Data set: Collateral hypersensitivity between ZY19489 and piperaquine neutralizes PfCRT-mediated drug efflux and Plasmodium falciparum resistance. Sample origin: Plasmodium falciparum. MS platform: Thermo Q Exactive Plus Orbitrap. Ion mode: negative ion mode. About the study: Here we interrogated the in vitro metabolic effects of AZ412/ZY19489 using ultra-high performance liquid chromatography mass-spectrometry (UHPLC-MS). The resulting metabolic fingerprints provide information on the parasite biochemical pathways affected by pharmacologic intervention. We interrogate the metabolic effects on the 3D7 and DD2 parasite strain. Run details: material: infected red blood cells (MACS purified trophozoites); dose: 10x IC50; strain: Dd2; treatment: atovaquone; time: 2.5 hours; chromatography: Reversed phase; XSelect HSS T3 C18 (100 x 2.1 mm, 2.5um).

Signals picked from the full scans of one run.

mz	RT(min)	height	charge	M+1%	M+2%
270.135	14.99	2.3e5	-	-	-
244.156	14.99	1.5e5	-	-	-
243.171	14.99	9.2e4	-	-	-
131.014	14.99	9.0e4	-	-	-
302.161	15.00	1.3e5	1	17	-
219.030	15.00	1.1e5	-	-	-
226.996	15.02	7.9e4	-	-	-
169.048	15.03	8.2e4	-	-	-
210.077	15.04	9.0e4	-	-	-
151.020	15.05	2.2e5	-	-	-
195.027	15.05	2.0e5	-	-	-
219.028	15.05	2.0e5	1	12	82
220.027	15.05	1.9e5	-	-	-
262.038	15.05	1.8e5	-	-	-
196.026	15.05	1.7e5	-	-	-
150.024	15.05	1.5e5	-	-	-
184.098	15.05	1.2e5	-	-	-
194.031	15.06	1.9e5	-	-	-
197.023	15.06	1.7e5	-	-	-
217.035	15.06	1.5e5	-	-	-
179.015	15.06	1.1e5	-	-	-
462.067	15.06	8.7e4	-	-	-
193.034	15.06	6.9e4	-	-	-
263.035	15.07	1.2e5	-	-	-
224.057	15.07	1.0e5	-	-	-
275.150	15.07	8.9e4	-	-	-
237.041	15.07	6.7e4	-	-	-
214.072	15.07	6.7e4	-	-	-
169.087	15.08	4.8e5	1	10	-
289.166	15.08	3.3e5	1	18	-
261.042	15.08	1.2e5	-	-	-
239.034	15.08	1.0e5	-	-	-
213.077	15.08	8.6e4	-	-	-
238.038	15.09	1.2e5	-	-	-
343.140	15.10	3.4e5	1	16	-
333.111	15.11	8.4e4	-	-	-
284.114	15.12	2.2e5	1	14	-
138.020	15.12	1.0e5	-	-	-
159.115	15.12	6.9e4	-	-	-
293.140	15.12	6.9e4	-	-	-
